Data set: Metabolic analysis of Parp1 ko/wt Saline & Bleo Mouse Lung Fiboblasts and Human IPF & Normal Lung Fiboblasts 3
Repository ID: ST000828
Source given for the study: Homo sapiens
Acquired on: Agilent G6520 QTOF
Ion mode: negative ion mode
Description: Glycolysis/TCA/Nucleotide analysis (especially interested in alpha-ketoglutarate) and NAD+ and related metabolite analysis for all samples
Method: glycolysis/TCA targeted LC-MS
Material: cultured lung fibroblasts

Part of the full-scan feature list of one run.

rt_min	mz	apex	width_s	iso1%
8.20	774.531	7.8e2	44	-
8.20	271.088	7.8e2	10	-
8.20	177.039	7.2e2	33	-
8.20	816.566	6.3e2	22	-
8.20	152.934	5.1e2	24	-
8.21	199.168	8.1e2	30	-
8.23	806.495	9.8e2	16	-
8.25	274.050	7.6e2	21	-
8.25	351.220	7.5e2	21	-
8.25	824.543	5.6e2	49	-
8.26	305.017	1.2e3	58	-
8.26	791.549	6.8e2	65	-
8.26	151.054	5.3e2	11	-
8.26	249.974	5.1e2	7	-
8.28	113.021	6.6e2	15	-
8.28	1092.135	6.4e2	10	-
8.30	253.216	1.1e3	80	-
8.30	298.999	8.8e2	10	-
8.30	177.042	7.0e2	5	-
8.30	340.992	6.8e2	20	-
8.30	1176.227	6.3e2	9	-
8.30	118.967	6.0e2	8	-
8.33	201.036	5.3e2	8	-
8.33	211.063	5.3e2	13	-
8.35	387.020	5.9e2	15	-
8.36	345.087	6.7e2	27	-
8.36	807.496	6.1e2	12	-
8.38	223.020	1.2e3	17	-
8.38	187.095	5.1e2	4	-
8.40	369.227	8.9e2	26	-
8.40	417.072	7.0e2	42	-
8.40	250.037	6.3e2	14	-
8.41	305.023	1.2e3	7	-
8.41	387.012	8.2e2	19	-
8.41	603.959	7.9e2	45	-
8.41	725.534	5.9e2	58	-
8.41	984.982	5.9e2	7	-
8.41	481.964	5.7e2	30	-
8.41	116.075	5.4e2	11	-
8.43	263.049	1.3e3	5	-
8.43	357.929	8.3e2	24	-
8.43	796.022	7.8e2	16	-
8.43	405.206	6.4e2	18	-
8.45	265.146	7.2e2	59	-
8.45	152.930	5.8e2	5	-
8.48	135.893	8.4e2	52	-
8.48	194.905	8.3e2	40	-
8.48	158.079	6.9e2	10	-
8.50	316.060	5.7e2	16	-
8.53	897.018	8.6e2	15	-
8.53	199.169	7.0e2	48	-
8.55	293.176	6.8e2	44	-
8.56	269.245	6.4e2	17	-
8.56	351.216	5.1e2	5	-
8.60	154.946	9.5e2	69	-
8.60	391.207	5.7e2	15	-
8.61	734.495	8.6e2	38	-
8.63	263.050	1.3e3	12	-
8.63	269.247	8.7e2	8	-
8.63	316.110	6.7e2	15	-
8.63	197.806	5.9e2	18	-
8.66	897.012	7.8e2	6	-
8.66	136.028	5.3e2	7	-
8.68	192.065	1.0e3	18	-
8.70	235.180	8.0e2	56	-
8.70	293.179	8.0e2	10	-
8.70	222.134	7.8e2	16	-
8.70	271.085	7.5e2	40	-
8.70	469.096	6.4e2	20	-
8.70	802.556	5.7e2	37	-
8.70	250.042	5.3e2	15	-
8.71	121.033	1.3e3	36	-
8.71	173.088	8.4e2	8	-
8.71	1080.012	5.9e2	31	-
8.73	130.992	5.8e2	17	-
8.73	842.588	5.5e2	53	-
8.78	223.020	1.1e3	37	-
8.78	325.026	9.0e2	18	-
8.78	469.946	6.0e2	18	-
8.80	999.018	6.1e2	14	-
8.80	327.022	5.1e2	12	-
8.81	940.997	8.8e2	12	-
8.81	177.039	8.5e2	15	-
8.81	469.100	8.2e2	12	-
8.81	225.078	7.4e2	20	-
8.81	286.102	7.1e2	22	-
8.81	796.015	5.3e2	13	-
8.83	535.152	1.3e3	15	37
8.83	274.051	1.0e3	34	-
8.85	815.557	5.4e2	16	-
8.86	316.116	7.2e2	17	-
8.86	417.069	6.3e2	34	-
8.88	157.085	6.4e2	17	-
8.88	262.064	6.1e2	8	-
8.91	263.054	9.8e2	9	-
8.91	311.167	9.0e2	17	-
8.91	941.009	6.7e2	10	-
8.91	269.240	5.8e2	11	-
8.93	347.002	1.2e3	24	-
8.93	158.082	6.5e2	34	-
8.95	348.996	8.5e2	17	-
8.95	840.562	6.1e2	26	-
8.95	242.077	5.3e2	13	-
8.96	593.978	6.1e2	42	-
8.96	209.066	5.2e2	12	-
8.96	192.957	5.2e2	10	-
8.98	357.933	6.0e2	6	-
8.98	884.006	5.7e2	29	-
9.00	1008.011	1.0e3	7	-
9.00	325.018	7.9e2	15	-
9.01	339.035	6.9e2	9	-
9.01	1080.011	5.8e2	31	-
9.01	984.982	5.7e2	10	-
9.03	381.001	6.0e2	5	-
9.03	116.071	5.2e2	23	-
9.05	208.933	1.0e3	42	-
9.05	469.094	8.0e2	6	-
9.06	121.031	1.2e3	21	-
9.10	177.040	5.9e2	9	-
9.10	960.998	5.5e2	6	-
9.11	941.003	9.1e2	38	-
9.11	187.095	5.4e2	13	-
9.13	897.023	1.0e3	16	-
9.13	174.990	9.5e2	22	-
9.13	183.004	8.3e2	19	-
9.13	347.007	7.7e2	8	-
9.13	481.966	6.5e2	15	-
9.13	593.972	5.9e2	34	-
9.13	867.003	5.6e2	23	66
9.13	181.002	5.5e2	18	-
9.13	142.047	5.2e2	9	-
9.15	352.120	8.9e2	38	-
9.15	693.971	8.2e2	42	-
9.15	194.905	5.6e2	9	-
9.15	381.106	5.1e2	18	-
9.16	1005.008	5.2e2	27	-
9.18	984.994	5.4e2	17	-
9.20	514.283	1.3e3	17	-
9.23	121.034	1.2e3	31	-
9.23	299.000	1.0e3	22	-
9.23	877.089	9.3e2	16	-
9.23	757.980	5.9e2	18	-
9.23	185.152	5.3e2	27	-
9.25	1125.120	9.3e2	9	-
9.25	249.162	7.8e2	17	-
9.25	235.177	7.0e2	9	-
9.25	211.066	5.9e2	13	-
9.25	1186.619	5.1e2	10	79
9.26	602.148	8.4e2	23	-
9.26	753.073	8.1e2	15	-
9.26	176.990	6.5e2	14	-
9.26	1062.611	5.7e2	9	-
9.26	192.957	5.3e2	17	-
9.28	897.036	6.6e2	9	-
9.30	340.996	5.2e2	9	-
9.31	771.059	9.9e2	20	-
9.31	311.165	6.8e2	12	-
9.31	269.242	6.3e2	6	-
9.31	187.100	5.5e2	24	-
9.33	878.087	8.4e2	16	-
9.33	126.105	5.4e2	24	-
9.36	503.044	6.2e2	18	-
9.36	347.010	5.3e2	9	-
9.38	281.247	1.2e3	78	-
9.38	269.247	6.6e2	8	-
9.40	177.036	6.0e2	9	-
9.41	195.027	5.3e2	18	-
9.43	194.909	6.1e2	12	-
9.43	994.025	5.7e2	12	-
9.43	340.991	5.5e2	20	-
9.43	138.018	5.3e2	33	-
9.43	274.051	5.2e2	14	-
9.45	281.245	1.1e3	11	-
9.45	178.052	1.0e3	12	-
9.45	790.549	7.5e2	43	-
9.45	194.904	6.4e2	16	-
9.46	347.006	5.2e2	5	-
9.48	177.040	6.6e2	10	-
9.50	181.008	6.2e2	7	-
9.51	286.099	5.4e2	19	-
9.51	225.080	5.2e2	5	-
9.53	968.998	5.2e2	14	-
9.55	174.991	1.1e3	31	-
9.55	336.079	6.2e2	21	-
9.55	183.003	5.8e2	11	-
9.55	983.219	5.4e2	7	-
9.55	468.107	5.2e2	9	-
9.55	357.928	5.1e2	12	-
9.56	405.204	1.2e3	21	29
9.56	299.004	1.0e3	23	-
9.56	271.080	7.8e2	12	-
9.56	199.171	7.7e2	10	-
9.56	176.991	6.8e2	14	-
9.56	884.010	5.8e2	33	-
9.58	116.073	5.5e2	23	-
9.60	470.102	6.3e2	13	-
9.60	189.007	5.9e2	12	-
9.60	242.173	5.7e2	12	-
9.61	407.197	7.0e2	19	-
9.61	117.018	6.2e2	22	-
